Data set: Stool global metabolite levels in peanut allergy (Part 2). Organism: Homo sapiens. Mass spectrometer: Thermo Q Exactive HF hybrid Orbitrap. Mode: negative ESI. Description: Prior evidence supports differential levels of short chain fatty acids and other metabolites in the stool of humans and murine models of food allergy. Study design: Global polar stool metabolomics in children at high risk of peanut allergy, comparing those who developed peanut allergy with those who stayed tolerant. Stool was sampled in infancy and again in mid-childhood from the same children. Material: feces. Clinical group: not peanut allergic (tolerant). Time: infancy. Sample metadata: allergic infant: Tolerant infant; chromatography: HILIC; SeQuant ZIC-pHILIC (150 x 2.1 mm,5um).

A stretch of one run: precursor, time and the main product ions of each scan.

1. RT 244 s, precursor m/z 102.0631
102.063 | 100
83.390 | 2
79.727 | 2
54.127 | 2
73.158 | 2
96.226 | 2
73.294 | 1

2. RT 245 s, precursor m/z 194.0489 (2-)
194.049 | 100
79.956 | 31
80.964 | 5
106.980 | 5
130.087 | 1
124.006 | 1
86.060 | 1

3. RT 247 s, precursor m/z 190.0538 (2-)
148.043 | 100
142.050 | 84
190.054 | 79
114.055 | 20
98.060 | 15
84.045 | 13
112.039 | 6
155.147 | 2
76.699 | 2

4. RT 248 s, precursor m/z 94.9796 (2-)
76.969 | 100
94.980 | 42

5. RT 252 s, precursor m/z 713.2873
161.045 | 100
341.110 | 54
713.289 | 47
101.023 | 47
59.013 | 44
179.056 | 42
503.163 | 35
221.067 | 31
383.120 | 31
71.013 | 30
73.028 | 28
89.023 | 22
97.029 | 17
143.034 | 13
119.034 | 11
425.131 | 10
443.142 | 10
113.023 | 9
83.013 | 9
263.078 | 7
85.029 | 6
281.089 | 6
115.039 | 4
95.013 | 4
87.008 | 4
69.033 | 3
131.034 | 2
125.023 | 2
55.018 | 2

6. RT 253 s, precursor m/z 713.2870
161.045 | 100
341.109 | 57
713.290 | 52
101.023 | 49
59.013 | 44
179.056 | 42
503.163 | 39
383.121 | 35
221.067 | 34
71.013 | 32
73.028 | 30
89.023 | 25
97.029 | 19
119.034 | 14
143.034 | 12
113.024 | 11
443.143 | 11
425.131 | 9
83.013 | 9
263.078 | 7
281.089 | 6
85.029 | 5
115.039 | 4
87.008 | 4
69.033 | 3
125.024 | 3
95.013 | 3
131.034 | 3
149.045 | 3

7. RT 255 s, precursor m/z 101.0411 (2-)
83.868 | 100

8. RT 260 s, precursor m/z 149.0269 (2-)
149.027 | 100
101.023 | 19
107.885 | 4
133.065 | 4
84.016 | 3
96.232 | 3
54.131 | 3
70.699 | 2
64.419 | 2
87.943 | 2
77.945 | 2
165.687 | 2
73.628 | 2
73.358 | 2

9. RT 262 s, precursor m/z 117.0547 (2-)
71.049 | 100
117.055 | 95
86.371 | 3
133.142 | 3
58.941 | 2
79.326 | 2
54.132 | 2
82.764 | 2
82.948 | 2
132.567 | 2
82.839 | 2

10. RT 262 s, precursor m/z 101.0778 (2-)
107.892 | 100
83.469 | 93

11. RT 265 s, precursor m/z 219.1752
219.176 | 100
76.056 | 1
76.067 | 1
87.037 | 1
87.043 | 1
83.027 | 1
156.853 | 1

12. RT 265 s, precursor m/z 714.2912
161.045 | 100
714.292 | 59
59.013 | 53
341.110 | 47
101.023 | 46
179.056 | 37
73.029 | 33
71.013 | 32
221.067 | 29
342.114 | 28
162.049 | 27
504.167 | 26
89.023 | 24
384.124 | 23
383.120 | 20
97.029 | 19
143.034 | 17
119.034 | 15
503.164 | 14
113.024 | 12
222.070 | 11
83.012 | 10
180.059 | 10
85.028 | 8
444.144 | 6
443.142 | 6
102.027 | 6
425.132 | 6
60.016 | 3
263.077 | 3
426.132 | 3
144.037 | 3
72.016 | 2
91.016 | 2
98.032 | 2
69.034 | 2

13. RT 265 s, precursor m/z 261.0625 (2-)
261.062 | 100
96.959 | 22
79.956 | 10
80.964 | 4
425.164 | 2

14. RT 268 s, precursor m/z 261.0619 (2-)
261.063 | 100
96.959 | 24
79.956 | 9
80.964 | 4
425.167 | 1

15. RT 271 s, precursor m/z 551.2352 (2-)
161.045 | 100
221.067 | 49
101.023 | 46
59.013 | 45
179.056 | 45
341.110 | 44
551.235 | 44
71.013 | 33
89.023 | 32
73.028 | 26
97.029 | 18
119.034 | 16
113.024 | 15
143.034 | 13
281.089 | 10
263.078 | 9
83.013 | 7
85.029 | 6
115.038 | 4
131.034 | 4
389.183 | 4
95.012 | 3
87.007 | 3
55.018 | 3

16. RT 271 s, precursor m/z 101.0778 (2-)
107.882 | 100
96.231 | 90
79.413 | 90
83.190 | 82
91.384 | 79
70.700 | 79

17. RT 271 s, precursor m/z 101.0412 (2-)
101.060 | 100

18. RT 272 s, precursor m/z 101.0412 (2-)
101.060 | 100

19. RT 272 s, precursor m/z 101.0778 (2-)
101.060 | 100

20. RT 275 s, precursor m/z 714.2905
161.045 | 100
714.293 | 55
59.013 | 51
101.023 | 45
341.110 | 41
179.056 | 41
71.013 | 35
73.028 | 33
221.067 | 31
342.113 | 26
504.165 | 26
162.049 | 24
89.023 | 23
383.120 | 21
503.162 | 20
384.125 | 20
97.029 | 18
143.034 | 15
113.024 | 12
180.059 | 11
119.034 | 10
222.070 | 9
102.026 | 8
443.141 | 7
83.012 | 7
444.143 | 7
426.133 | 6
85.028 | 6
60.016 | 6
155.001 | 4
425.128 | 3
263.077 | 3
95.013 | 3
115.039 | 3
72.016 | 3
55.018 | 2

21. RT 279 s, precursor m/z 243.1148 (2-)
243.115 | 100
96.959 | 19
79.957 | 1
345.138 | 1
389.270 | 1
199.134 | 1
225.126 | 1
181.098 | 1
427.218 | 1
98.023 | 1
95.951 | 1
155.082 | 1

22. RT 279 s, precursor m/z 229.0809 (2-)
229.081 | 100
96.959 | 26
383.155 | 9
207.086 | 6
72.992 | 4
75.008 | 2
206.078 | 2
79.956 | 2
414.171 | 1
155.015 | 1
167.118 | 1
385.168 | 1
413.163 | 1
132.896 | 1
185.146 | 1
207.587 | 1
132.907 | 1
399.147 | 1
74.023 | 1
83.570 | 1

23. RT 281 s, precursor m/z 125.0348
125.035 | 100
77.943 | 8
107.883 | 7
58.937 | 6
83.005 | 5

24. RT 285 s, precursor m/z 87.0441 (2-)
87.044 | 100
91.105 | 2
83.012 | 2
83.054 | 2
91.153 | 2
100.442 | 2
77.941 | 2
70.696 | 1
75.988 | 1
79.417 | 1
76.187 | 1
74.708 | 1
82.937 | 1
60.486 | 1

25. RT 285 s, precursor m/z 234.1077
234.108 | 100
154.070 | 22
153.066 | 16
67.029 | 7
125.034 | 5
126.039 | 5
191.102 | 4
166.070 | 4
68.032 | 3
165.066 | 3
96.959 | 2
84.008 | 1
151.050 | 1
97.039 | 1
82.869 | 1
91.087 | 1
190.097 | 1
152.055 | 1
167.045 | 1
133.033 | 1
219.906 | 1
82.903 | 1
114.055 | 1
91.081 | 1
133.023 | 1
214.922 | 1
77.951 | 1
107.892 | 1
82.897 | 1
98.043 | 1

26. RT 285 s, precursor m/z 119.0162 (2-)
132.926 | 100
107.882 | 99
58.938 | 90
86.744 | 88
79.308 | 88
75.814 | 85
95.513 | 84
96.228 | 83
82.931 | 77
75.598 | 76
114.293 | 75
105.439 | 73
105.143 | 72
76.140 | 67
54.128 | 66
69.497 | 66
71.049 | 64
82.909 | 63
62.339 | 57

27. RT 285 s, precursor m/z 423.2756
423.276 | 100

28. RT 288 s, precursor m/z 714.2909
161.045 | 100
714.290 | 51
101.024 | 51
59.013 | 46
179.056 | 45
71.013 | 38
341.109 | 38
73.028 | 36
221.067 | 30
342.113 | 28
89.023 | 27
162.048 | 25
504.166 | 25
384.124 | 20
383.121 | 20
503.165 | 18
97.028 | 18
143.034 | 14
119.034 | 12
180.059 | 11
113.024 | 10
222.071 | 9
83.013 | 9
426.134 | 7
102.027 | 7
444.142 | 7
85.028 | 6
263.077 | 6
425.129 | 6
281.087 | 6
443.140 | 5
60.016 | 5
115.039 | 5
87.008 | 4
131.034 | 4
74.032 | 3

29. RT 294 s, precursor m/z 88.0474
88.047 | 100
79.923 | 2
79.928 | 2
79.934 | 1
58.936 | 1

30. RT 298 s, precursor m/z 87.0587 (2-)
87.044 | 100
